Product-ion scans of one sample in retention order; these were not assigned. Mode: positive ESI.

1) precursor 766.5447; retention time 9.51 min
strong (>30%): 184.0741
medium (5-30%): 97.0694 120.9660 124.9982 146.9830 157.1091 164.0103 185.0773 186.0766 361.2736 454.5031 455.5158 625.5250 627.5314 627.6214 709.5191 762.6001 764.6129
weak (<5%): 194.9987 330.2195 339.2903 583.4928

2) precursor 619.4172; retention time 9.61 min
strong (>30%): 264.2650 619.4219
medium (5-30%): 133.0982 165.0884 176.1504 247.2053 252.2626 261.1575 265.3016 282.2734 286.3129 292.2971 293.2120 456.2127 499.3814 559.3895 559.5115 560.3958 561.4530 616.5225 616.5854 617.4918

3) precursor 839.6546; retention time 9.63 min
strong (>30%): 184.0729 227.1994
medium (5-30%): 138.0640 169.1619 185.0739 277.2088 283.1743 312.3253 327.3850 364.1833 377.2412 418.3843 419.2996 419.3566 422.3742 434.4120 475.2987 512.1912 538.4443 557.4042 783.5599 836.8054

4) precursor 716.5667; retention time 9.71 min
strong (>30%): 184.0741 264.2697 518.4933 519.4982 536.5070
medium (5-30%): 140.1555 185.0784 252.2693 265.2728 272.2559 282.2804 283.2607 284.2572 506.4997 507.4897 508.4944 520.5092 521.5252 522.5950 537.5099 575.5060 576.5159

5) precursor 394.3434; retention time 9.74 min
strong (>30%): 394.3459
medium (5-30%): 134.0971 166.1553 196.0218 323.2632 355.2326 389.6879
weak (<5%): 135.0972 187.1493 201.0830 217.1892 234.1196 238.0933 252.2091 259.1409 272.2461 283.2271 295.2204 306.6822 314.7161 322.2425 329.3545

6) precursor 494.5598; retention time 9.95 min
strong (>30%): 268.3005 494.5637
medium (5-30%): 87.9407 111.1189 133.0830 153.1674 173.1268 207.0313 226.2634 258.2903 269.2484 272.2786 282.3053 315.1814 320.2870 350.3711 364.3830 397.4282 403.2268 451.3893 476.4883 478.4993

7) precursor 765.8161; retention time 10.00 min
strong (>30%): 164.0079 184.0726 480.5138 481.5116 627.5311
medium (5-30%): 73.0665 111.9567 185.0769 187.1286 239.2419 291.2178 341.2989 387.2827 522.5992 524.2772 524.5981 538.3926 631.5427 762.5853 762.6389 763.5319 763.5685

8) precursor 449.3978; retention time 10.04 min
strong (>30%): 123.1168 159.1191 164.0767 184.2084 187.0389 205.1260 233.2786 240.2644 249.1791 277.1061 291.3101 300.2461 311.2953 321.1535 351.2476 403.3410 405.2909 405.3429 447.1931 447.2397 447.4472 449.3984

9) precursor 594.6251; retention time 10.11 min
strong (>30%): 252.2726 264.2649 282.2705 311.2969
medium (5-30%): 120.9879 142.1118 186.1003 189.1634 256.2520 265.2696 281.1382 283.2826 292.2925 303.2338 308.2929 313.2676 337.2733 480.5151 536.5673 558.5129 591.5853 592.4960

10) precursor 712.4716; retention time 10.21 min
strong (>30%): 151.1084 193.1597 194.1604 221.1508 286.3125 363.1687 419.2342 420.2396 475.2980 575.4973 668.2510 669.2362
medium (5-30%): 89.0630 165.0897 222.1687 264.2699 364.1659 422.2434 476.2911 669.4513 670.2448 710.6695

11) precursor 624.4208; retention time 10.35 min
strong (>30%): 495.2685 551.3281 607.3999
medium (5-30%): 115.0896 177.1396 239.2370 264.2675 296.3127 439.2114 440.2163 496.2725 497.2773 515.1974 552.3339 553.3365 554.3364 558.5564 579.9158 584.8134 607.4802 608.3920 622.0315

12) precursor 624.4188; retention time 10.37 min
strong (>30%): 282.3157 495.2636 496.2671 551.3276 552.3307 607.3911 622.0302
medium (5-30%): 121.1049 133.0891 179.1477 277.2198 282.2775 323.3428 436.3497 485.5118 495.3263 497.2741 538.4361 583.4338 588.5680 608.3939 621.9508

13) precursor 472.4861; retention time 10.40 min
strong (>30%): 472.4886
medium (5-30%): 97.1120 109.0996 111.1129 129.1279 131.0845 134.1035 143.1478 165.1655 191.1520 195.0910 209.1021 226.2473 244.2629 245.2682 255.2778 273.1756 279.1146 296.3286 315.1859 344.2267 410.3925

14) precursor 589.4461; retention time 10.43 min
strong (>30%): 308.2959 309.3255 310.3100 529.4168 530.4305 530.4623 587.4617 587.5425 589.4443
medium (5-30%): 124.0865 294.2749 307.3135 310.2709 312.3239 327.3325 336.3388 375.4045 469.4218 518.3345 531.4641 532.4495 586.5912

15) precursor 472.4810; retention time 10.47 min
strong (>30%): 242.2472 472.4857
medium (5-30%): 97.0781 104.9744 113.1371 119.0824 126.1359 142.1546 166.1008 191.1068 243.2885 244.7199 255.2604 264.2269 315.1452 315.3252 327.2210 384.3603 392.3867 454.4212 469.5351 470.5407

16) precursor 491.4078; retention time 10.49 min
strong (>30%): 125.0780 163.0386 167.9919 227.0891 231.0966 242.2895 250.2489 252.2212 254.2646 254.2918 255.2554 271.3115 309.2733 312.2904 322.1428 336.3747 433.4079 443.3345 472.4339 477.8175 489.3089 491.4141

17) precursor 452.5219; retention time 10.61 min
strong (>30%): 452.5186
medium (5-30%): 95.0877 101.0655 127.1078 133.0700 149.1337 198.2155 230.2468 242.2916 244.2701 245.2603 252.2734 256.2578 273.1467 277.3117 282.3158 315.2255 332.3388 347.9662 382.3709 437.4758 450.4041

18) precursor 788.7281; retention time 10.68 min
strong (>30%): 184.0988
medium (5-30%): 184.1325 185.1029 522.6722 786.6980 788.7261
weak (<5%): 125.1516 149.0426 164.0304 183.2371 186.1005 253.1298 333.2477 448.4211 467.4237 476.4883 506.4569 511.5967 689.7420 690.7326 752.6884 785.7010

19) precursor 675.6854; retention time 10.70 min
strong (>30%): 615.6688 617.5904 673.6277 673.6692 675.6895
medium (5-30%): 111.1308 112.0927 127.1286 133.1391 140.1610 141.1240 149.1472 239.1748 264.3113 265.3303 291.2732 297.2441 558.5773 613.6367 615.6339 628.7390 673.7342

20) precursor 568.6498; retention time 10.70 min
strong (>30%): 142.1813 282.3551 311.3376 312.3409 396.4812 410.4916 514.4629
medium (5-30%): 124.1032 125.1007 255.2919 256.3157 282.3201 299.3534 304.3497 384.3979 388.3959 413.4789 426.4911 440.4991 522.6457 565.4341 566.6414

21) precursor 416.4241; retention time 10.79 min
strong (>30%): 416.4243
medium (5-30%): 113.0553 123.0835 136.1159 162.0560 162.0838 185.0752 200.0502 206.1862 217.0666 219.1744 254.1548 294.2177 296.3252 301.2177 302.1914 372.3077 388.8259 404.9303 408.6668 414.2291 414.3685

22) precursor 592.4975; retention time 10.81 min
strong (>30%): 147.1218 174.1567 264.2635 283.2759 308.2999 309.3286 310.3141 311.3197 325.3249 327.3358 471.4492 512.1723 529.4382 530.4606 531.4730 531.5479 532.4875 589.4583 589.4701 590.4594 590.5555 592.4995

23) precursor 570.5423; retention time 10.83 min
strong (>30%): 311.2952 312.2954
medium (5-30%): 104.0718 122.0822 127.9446 233.1963 268.3022 282.3172 283.2621 284.2889 366.4206 368.3860 380.4289 382.2921 382.4072 384.3511 396.4209 410.4294 412.4210 466.4774 467.5642 527.3916

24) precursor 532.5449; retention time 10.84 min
strong (>30%): 254.2541 532.5414
medium (5-30%): 147.1252 219.1920 231.0854 236.2386 270.2560 270.3168 276.2097 284.3010 284.9160 327.3487 348.2285 359.3361 362.3795 485.4447 493.4337 494.5323 501.5840 512.4917 530.5630 530.6632

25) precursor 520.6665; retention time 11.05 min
strong (>30%): 95.1143 123.1562 125.1187 164.1976 185.0287 211.2669 212.1231 237.2557 256.1629 264.3119 277.1204 281.8465 282.8153 285.3082 290.3065 437.6865 464.6555 473.4508 490.6566 506.6899

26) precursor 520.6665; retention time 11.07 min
strong (>30%): 64.9628 80.9284 110.1348 124.1269 133.1264 134.1445 143.1059 247.0377 258.9199 267.2293 305.3678 311.3830 327.3625 400.4060 411.4932 464.6962 479.5669 483.4926 506.6881 518.0235 518.5395 520.6658

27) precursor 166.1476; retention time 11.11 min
strong (>30%): 124.1245
medium (5-30%): 95.0870 105.0799 107.0917 108.0946 109.1080 120.1148 122.1211 123.1155 124.0820 125.0049 125.1158 125.1365 131.0943 135.1357 151.1636
weak (<5%): 121.1125

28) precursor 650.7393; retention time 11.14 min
strong (>30%): 264.3069
medium (5-30%): 114.1439 123.1412 252.3050 265.3100 266.3058 282.3195 282.3525 283.3258 289.2658 587.5944 634.7270 648.6210 648.6664 648.7237
weak (<5%): 109.1140 136.1427 147.1347 292.3510 427.4185 520.6498 647.7271

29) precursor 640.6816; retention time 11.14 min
strong (>30%): 283.3057
medium (5-30%): 69.0029 111.1352 122.1192 123.1147 145.1306 148.0428 163.9858 177.1351 188.1356 255.2707 284.3077 284.3574 287.2071 308.3137 311.3413 336.3012 349.2150 372.4042 462.5652 637.7205 640.6798

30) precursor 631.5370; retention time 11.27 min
strong (>30%): 97.1073 110.1028 111.1063 149.1053 164.1189 264.2870 265.2964 266.2975 292.3267 325.3221 351.0193 493.2987 502.3688 560.5450 561.5349 571.5267 572.5497 573.5215 574.5690 588.5658 629.6148 631.5313

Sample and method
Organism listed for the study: Pseudomonas aeruginosa group
Mass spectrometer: maXis
Material: sputum culture in artificial CF medium
Health: cystic fibrosis
Setting: pH 6.5
Project: WinCF pH Experiments
